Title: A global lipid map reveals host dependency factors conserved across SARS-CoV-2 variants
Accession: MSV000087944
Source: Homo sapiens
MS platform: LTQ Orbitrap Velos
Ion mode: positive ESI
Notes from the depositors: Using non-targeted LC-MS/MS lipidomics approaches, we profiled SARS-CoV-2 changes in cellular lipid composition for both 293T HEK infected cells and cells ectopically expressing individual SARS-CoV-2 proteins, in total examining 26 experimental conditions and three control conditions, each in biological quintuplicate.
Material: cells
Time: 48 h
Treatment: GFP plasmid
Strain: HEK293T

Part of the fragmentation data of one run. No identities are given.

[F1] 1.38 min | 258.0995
MZ = [118.142,169.958,191.114,207.761,229.256,245.070,246.766,258.098]
I = [2,2,2,2,2,2,2,100]

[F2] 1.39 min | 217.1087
MZ = [72.039,128.087,129.094,143.128,155.034,158.176,173.075,198.986]
I = [5,9,20,18,96,44,71,100]

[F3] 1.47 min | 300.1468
MZ = [83.020,194.079,229.224,240.183,243.267,263.169,268.240,281.345,282.164,283.230]
I = [11,16,13,23,27,32,74,23,100,88]

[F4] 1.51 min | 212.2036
MZ = [136.110,140.950,150.084,152.074,153.143,179.179,194.060,195.211]
I = [48,7,23,75,35,100,13,36]

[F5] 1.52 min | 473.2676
MZ = [339.348,357.097,385.287,390.990,402.026,408.798,414.876,439.285,455.232,467.463]
I = [43,38,51,100,49,49,75,59,81,82]

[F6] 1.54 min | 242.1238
MZ = [100.082,163.978,183.185,207.162,225.219]
I = [7,8,7,11,100]

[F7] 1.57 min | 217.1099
MZ = [59.005,111.143,129.166,139.184,155.080,157.000,158.143,173.053,199.062]
I = [4,4,5,2,51,17,3,100,50]

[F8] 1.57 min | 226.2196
MZ = [72.091,114.135,136.096,137.131,150.091,155.165,166.166,167.168,192.167,193.172]
I = [61,26,36,31,72,100,21,56,63,68]

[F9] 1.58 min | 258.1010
MZ = [115.061,154.965,180.067,198.875,233.800,258.098]
I = [2,2,3,2,2,100]

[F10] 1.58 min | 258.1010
MZ = [131.950,157.184,158.147,176.110,198.244,241.119]
I = [17,6,24,60,100,44]

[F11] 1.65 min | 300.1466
MZ = [243.165,254.194,264.209,265.302,268.319,269.267,273.196,281.125,282.212,283.205]
I = [13,9,16,12,100,54,10,8,97,33]

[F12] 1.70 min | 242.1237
MZ = [88.071,116.033,125.120,182.139,184.001,206.206]
I = [51,24,100,43,60,71]

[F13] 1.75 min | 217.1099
MZ = [73.059,111.043,119.065,125.125,141.170,155.085,156.831,173.045,199.144]
I = [5,4,4,9,4,64,5,100,57]

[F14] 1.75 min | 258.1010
MZ = [117.149,218.264,253.019,258.097]
I = [2,2,2,100]

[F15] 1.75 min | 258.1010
MZ = [106.108,142.131,158.126,172.043,240.906]
I = [57,100,45,24,64]

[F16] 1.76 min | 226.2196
MZ = [86.100,122.055,136.128,150.076,153.097,166.212,167.156,180.148,193.223,209.200]
I = [33,41,44,39,12,100,81,33,50,74]

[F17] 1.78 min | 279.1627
MZ = [109.043,114.004,152.960,163.000,220.973,221.036,249.929,258.797]
I = [34,30,36,34,100,35,34,36]

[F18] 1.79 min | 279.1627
MZ = [109.065,121.115,129.078,135.070,148.996,178.925,205.063,209.240,219.041,261.228]
I = [13,20,10,12,37,12,100,13,24,27]

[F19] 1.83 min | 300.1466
MZ = [99.082,106.076,123.074,213.069,215.022,226.182,241.235,256.099,268.308,283.179]
I = [5,4,8,8,15,14,21,5,100,32]

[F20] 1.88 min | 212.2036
MZ = [83.100,86.030,136.078,155.113,170.222,177.203,179.192,180.229,194.170,195.131]
I = [9,100,64,25,10,37,71,76,19,46]

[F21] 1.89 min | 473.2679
MZ = [255.233,340.778,357.270,385.399,391.187,413.295,415.018,429.128,455.014,456.394]
I = [29,33,33,98,49,73,100,32,92,39]

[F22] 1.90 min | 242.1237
MZ = [97.091,124.122,137.156,142.065,154.131,168.184,181.230,224.152,225.241]
I = [7,12,28,9,39,8,73,56,100]

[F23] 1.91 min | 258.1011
MZ = [121.932,183.206,229.213,235.270,237.774,258.098]
I = [2,2,2,2,2,100]

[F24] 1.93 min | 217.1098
MZ = [125.093,129.119,158.066,161.195,173.116,199.207]
I = [8,7,8,6,100,73]

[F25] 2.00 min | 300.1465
MZ = [81.100,109.077,139.095,187.030,189.203,227.221,264.076,265.215,282.298,283.179]
I = [10,13,9,12,10,11,8,7,100,70]

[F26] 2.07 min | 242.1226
MZ = [196.947,242.122]
I = [1,100]

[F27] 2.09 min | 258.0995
MZ = [100.016,207.857,216.850,258.098]
I = [1,2,2,100]

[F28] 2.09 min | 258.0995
MZ = [143.184,156.119,157.163,188.199,198.932,231.274,241.192]
I = [30,7,18,100,46,68,54]

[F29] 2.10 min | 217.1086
MZ = [87.077,111.048,116.019,129.130,143.175,155.090,173.180,175.170,176.030,199.098]
I = [7,6,4,23,8,67,100,10,6,94]

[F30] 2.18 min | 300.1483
MZ = [136.130,154.898,224.204,226.228,227.189,243.295,244.184,268.321,283.237,283.840]
I = [13,8,12,13,10,16,17,86,100,10]

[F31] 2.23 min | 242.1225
MZ = [106.066,116.082,142.136,150.187,179.198,206.225,207.242,224.228,225.222,233.103]
I = [7,4,4,5,6,13,15,58,100,16]

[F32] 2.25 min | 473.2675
MZ = [301.259,313.173,353.252,357.281,385.824,411.377,415.063,415.967,455.453,456.390]
I = [20,18,19,41,14,24,45,13,53,100]

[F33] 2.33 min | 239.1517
MZ = [89.099,133.015,151.060,177.076,195.151,203.093,221.139]
I = [32,100,14,31,12,2,15]

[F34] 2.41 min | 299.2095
MZ = [136.130,137.076,155.167,184.139,198.112,199.082,238.203,256.275,281.181,282.283]
I = [11,6,10,6,100,18,6,21,35,7]

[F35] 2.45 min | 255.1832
MZ = [81.019,133.155,155.125,156.123,173.174,179.075,201.208,219.219,223.168,237.296]
I = [20,8,82,10,12,9,19,23,10,100]

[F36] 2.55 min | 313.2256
MZ = [169.111,171.101,199.173,201.134,205.070,238.259,239.211,255.246,268.231,285.169]
I = [25,30,13,100,3,6,4,16,3,6]

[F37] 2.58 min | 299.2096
MZ = [136.151,155.196,198.171,217.194,243.270,256.267,257.290,268.303,281.192,282.250]
I = [2,17,100,3,3,8,3,10,6,5]

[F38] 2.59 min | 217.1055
MZ = [92.989,111.146,125.143,128.116,141.173,157.154,158.066,173.208,181.125,199.144]
I = [6,15,7,24,5,11,14,83,4,100]

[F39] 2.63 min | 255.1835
MZ = [104.959,155.048,156.067,173.004,183.099,186.942,195.199,212.065,213.001,237.193]
I = [7,24,6,43,8,100,5,7,9,43]

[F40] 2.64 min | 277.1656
MZ = [130.021,161.075,185.195,203.126,205.190,220.267,233.194,235.223,245.114,259.230]
I = [28,34,52,47,29,27,26,69,100,71]

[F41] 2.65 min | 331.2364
MZ = [185.165,187.177,199.172,256.259]
I = [100,9,21,14]

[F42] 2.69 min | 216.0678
MZ = [127.945,141.116,145.131,147.097,159.116,185.108,198.242,199.144]
I = [2,35,7,33,3,100,12,17]

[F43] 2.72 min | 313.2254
MZ = [116.059,167.049,169.119,171.139,199.138,201.164,212.239,238.219,268.293,285.290]
I = [2,3,24,30,15,100,3,6,3,8]

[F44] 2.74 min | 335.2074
MZ = [234.258,241.121,247.247,275.166,276.229,290.697,303.219,317.213,318.187,326.821]
I = [20,27,28,18,26,24,100,61,55,33]

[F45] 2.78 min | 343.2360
MZ = [116.060,199.062,201.111,243.038,255.147,268.093,282.224,325.302]
I = [5,15,100,3,2,2,38,2]

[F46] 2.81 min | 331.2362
MZ = [185.074,187.191,199.080,256.160]
I = [100,11,24,11]

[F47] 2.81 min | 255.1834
MZ = [90.977,104.993,129.845,155.118,159.917,172.981,178.057,186.997,255.183]
I = [3,19,1,2,1,3,3,3,100]

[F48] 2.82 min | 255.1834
MZ = [139.127,149.136,173.038,181.148,185.910,187.162,193.231,194.150,196.191,237.175]
I = [6,8,60,10,7,100,6,5,5,54]

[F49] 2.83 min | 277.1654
MZ = [165.099,184.186,203.079,214.228,216.147,219.220,221.139,241.154,245.292,259.227]
I = [30,41,65,34,21,80,23,37,47,100]

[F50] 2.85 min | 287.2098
MZ = [124.952,129.022,175.160,177.084,200.204,204.986,229.204,255.266,255.907,269.166]
I = [9,8,7,31,25,10,22,100,11,80]

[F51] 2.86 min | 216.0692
MZ = [84.224,85.109,112.169,141.206,145.177,147.218,170.253,185.179,198.260,199.273]
I = [100,5,12,35,8,13,7,64,6,24]

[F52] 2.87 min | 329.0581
MZ = [174.998,219.246,237.250,247.074,251.081,253.019,268.251,293.077,310.358,311.282]
I = [10,8,20,12,37,56,100,9,18,88]

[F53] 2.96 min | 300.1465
MZ = [95.076,155.995,181.176,188.233,198.236,239.131,242.293,256.147,268.338,283.286]
I = [18,16,15,14,50,25,22,18,96,100]

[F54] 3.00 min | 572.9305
MZ = [316.894,317.821,318.924,405.292,447.344,468.850,491.006,513.058,554.725,555.506]
I = [25,2,100,4,3,3,10,7,5,5]

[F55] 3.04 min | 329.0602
MZ = [175.043,241.301,247.061,251.066,253.076,255.230,268.321,297.178,310.243,311.235]
I = [5,3,11,18,27,8,67,8,8,100]

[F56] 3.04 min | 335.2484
MZ = [100.013,116.071,159.112,189.140,191.156,193.172,199.146,201.161,314.139,335.249]
I = [7,27,10,31,81,7,84,87,7,100]

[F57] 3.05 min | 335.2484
MZ = [133.096,159.070,189.104,199.119,201.093,242.180,243.291,291.257,317.159,318.215]
I = [2,4,5,42,100,4,2,3,15,7]

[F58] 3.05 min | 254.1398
MZ = [72.058,102.083,128.924,140.126,143.142,164.176,194.082,218.020,234.255,236.123]
I = [4,2,3,7,12,16,22,8,5,100]

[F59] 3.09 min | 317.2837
MZ = [128.955,249.033,256.229,261.151,271.208,299.201,317.282]
I = [5,3,100,2,11,2,46]

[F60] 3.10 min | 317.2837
MZ = [119.117,253.236,255.310,256.218,271.173,299.227]
I = [3,2,3,100,21,12]

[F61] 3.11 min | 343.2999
MZ = [116.071,199.145,201.161,282.244,343.297]
I = [3,4,14,100,37]

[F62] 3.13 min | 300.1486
MZ = [145.043,165.970,198.183,199.090,239.838,254.210,255.286,262.858,282.211,283.041]
I = [7,9,13,10,18,100,7,7,60,49]

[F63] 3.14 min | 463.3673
MZ = [276.064,345.314,376.240,395.095,401.210,403.038,405.098,445.220,446.206,446.937]
I = [4,3,100,6,8,4,5,18,72,3]

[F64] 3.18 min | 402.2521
MZ = [110.104,158.916,210.868,212.163,325.200,367.274,373.096,375.293,388.120,402.252]
I = [1,1,1,1,1,1,3,1,3,100]

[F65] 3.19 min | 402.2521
MZ = [231.197,265.190,277.290,279.234,309.228,339.280,341.208,342.979,361.973,385.275]
I = [20,26,17,18,17,21,25,16,63,100]

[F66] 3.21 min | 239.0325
MZ = [81.056,108.128,109.135,123.167,133.111,140.153,150.189,177.184,192.779,194.111]
I = [7,5,7,7,100,16,9,23,14,14]

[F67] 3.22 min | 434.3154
MZ = [293.232,311.376,329.318,352.184,376.197,390.840,406.068,407.133,416.377,417.502]
I = [14,24,90,22,65,11,17,14,100,23]

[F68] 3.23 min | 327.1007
MZ = [98.985,113.062,128.955,174.994,177.160,209.255,245.022,267.832,327.104]
I = [20,3,3,8,3,3,95,3,100]

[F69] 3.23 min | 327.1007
MZ = [99.076,137.048,191.213,235.254,245.048,250.984,253.303,277.050,299.241,309.298]
I = [11,8,19,19,22,100,30,8,22,24]

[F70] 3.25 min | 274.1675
MZ = [116.066,172.201,204.109,212.164,213.214,218.252,239.134,242.223,256.228,257.318]
I = [37,77,24,83,100,34,29,35,23,25]

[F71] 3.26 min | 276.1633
MZ = [121.021,133.892,171.016,189.149,203.987,216.129,218.211,220.168,234.178,259.293]
I = [10,17,19,18,11,6,100,17,14,26]

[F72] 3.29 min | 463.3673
MZ = [234.885,308.358,376.181,379.293,381.089,395.308,405.426,427.122,445.228,446.234]
I = [5,4,100,4,8,4,4,7,14,39]

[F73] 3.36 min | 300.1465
MZ = [100.016,114.938,194.010,217.219,224.788,242.947,254.213,255.217,268.266,300.146]
I = [1,1,6,1,1,1,6,2,2,100]

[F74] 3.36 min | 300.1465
MZ = [137.060,162.063,194.028,200.187,255.306,268.263,269.240,281.251,282.160,283.264]
I = [15,8,25,11,18,50,12,11,57,100]

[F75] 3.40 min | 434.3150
MZ = [167.070,311.230,329.314,344.087,347.374,353.223,376.292,406.998,416.346,417.273]
I = [14,25,21,13,22,19,48,17,100,44]

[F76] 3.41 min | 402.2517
MZ = [88.125,118.149,313.257,317.192,320.284,320.998,343.240,344.212,366.261,385.125]
I = [21,16,44,23,36,42,22,22,18,100]

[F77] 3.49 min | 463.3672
MZ = [295.077,311.307,376.255,379.105,381.226,395.320,402.381,445.353,446.245,446.934]
I = [3,4,42,3,4,11,3,14,100,6]

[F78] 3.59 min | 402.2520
MZ = [244.213,283.714,302.297,303.176,313.269,317.107,320.306,320.996,384.341,385.152]
I = [30,42,23,11,17,17,34,42,100,35]

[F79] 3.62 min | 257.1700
MZ = [82.999,135.103,147.087,156.202,175.190,212.082,219.254,229.210,238.037,240.281]
I = [6,4,6,36,100,15,39,9,59,14]

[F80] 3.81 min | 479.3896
MZ = [102.056,103.122,104.006,377.404,378.253,396.986,421.091,435.368,443.104,467.550]
I = [100,76,11,4,6,4,3,5,3,5]

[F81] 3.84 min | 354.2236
MZ = [118.033,175.166,200.116,272.106,273.195,310.211,316.297,319.208,336.337,337.265]
I = [12,14,100,82,22,15,20,35,41,12]

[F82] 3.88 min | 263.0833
MZ = [104.993,263.083]
I = [4,100]

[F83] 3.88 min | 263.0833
MZ = [105.012,125.105,147.180,176.146,204.069,206.097,207.180,218.060,221.179,235.095]
I = [100,33,26,52,93,29,45,49,33,27]

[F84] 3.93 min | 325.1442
MZ = [142.998,167.076,204.005,226.256,238.199,249.175,269.216,279.347,307.278,308.135]
I = [100,7,6,8,6,6,8,15,38,15]

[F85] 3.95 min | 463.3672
MZ = [121.064,280.833,343.155,375.379,376.275,381.187,383.228,427.329,445.138,446.137]
I = [4,6,4,6,100,5,5,5,16,27]

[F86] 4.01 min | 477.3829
MZ = [102.131,235.013,295.030,343.246,357.183,404.254,418.207,419.281,459.162,460.324]
I = [100,13,10,4,8,7,6,10,23,26]

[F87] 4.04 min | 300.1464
MZ = [238.279,239.210,242.160,256.322,268.336,281.236,282.288,283.278]
I = [100,28,3,3,11,26,22,10]

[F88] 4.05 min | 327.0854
MZ = [98.984,116.071,142.940,144.935,194.010,282.244]
I = [6,52,3,4,100,8]

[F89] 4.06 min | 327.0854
MZ = [116.051,175.110,194.093,251.123,253.242,266.309,267.332,282.269,287.165,309.385]
I = [100,7,71,29,7,6,8,20,5,14]

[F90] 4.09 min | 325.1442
MZ = [95.098,142.894,155.153,183.111,187.138,207.162,279.225,280.313,307.251,308.178]
I = [6,100,7,8,8,7,23,9,41,8]

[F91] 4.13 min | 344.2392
MZ = [118.124,214.214,269.015,282.302,283.299,286.320,303.331,325.272,326.396,327.323]
I = [3,3,2,60,100,4,3,4,15,27]

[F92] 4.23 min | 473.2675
MZ = [293.196,321.025,329.209,355.274,390.025,415.412,437.318,454.427,455.463,456.257]
I = [25,25,43,36,24,100,22,23,95,91]

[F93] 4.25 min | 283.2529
MZ = [89.041,99.083,110.101,116.067,133.125,177.099,195.104,199.012,246.996,265.219]
I = [12,16,15,100,25,12,18,17,9,72]

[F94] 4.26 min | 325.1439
MZ = [142.939,325.144]
I = [90,100]

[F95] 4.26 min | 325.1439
MZ = [130.047,142.870,205.135,260.083,265.107,269.190,282.320,293.252,307.020,308.155]
I = [11,100,5,6,10,7,4,9,29,4]

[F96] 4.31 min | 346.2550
MZ = [118.096,119.113,200.175,211.919,254.182,264.183,284.205,285.200,327.299,328.394]
I = [7,14,55,2,15,24,100,40,31,24]

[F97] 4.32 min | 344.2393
MZ = [120.139,200.160,262.223,282.293,283.280,286.305,303.158,326.388,327.318,335.781]
I = [4,7,8,58,100,3,4,44,27,3]

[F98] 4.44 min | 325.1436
MZ = [81.072,131.157,135.149,142.898,218.244,219.211,264.309,269.148,291.331,307.333]
I = [5,9,9,100,6,9,28,11,11,77]

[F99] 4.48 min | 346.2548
MZ = [118.102,200.148,254.211,259.327,264.213,286.305,305.132,327.734,328.340,329.147]
I = [16,69,21,6,100,6,20,8,9,10]

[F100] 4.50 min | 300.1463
MZ = [212.809,223.113,238.218,239.222,239.249,268.264,282.280,286.895,291.755,300.146]
I = [1,1,2,5,4,4,1,1,1,100]
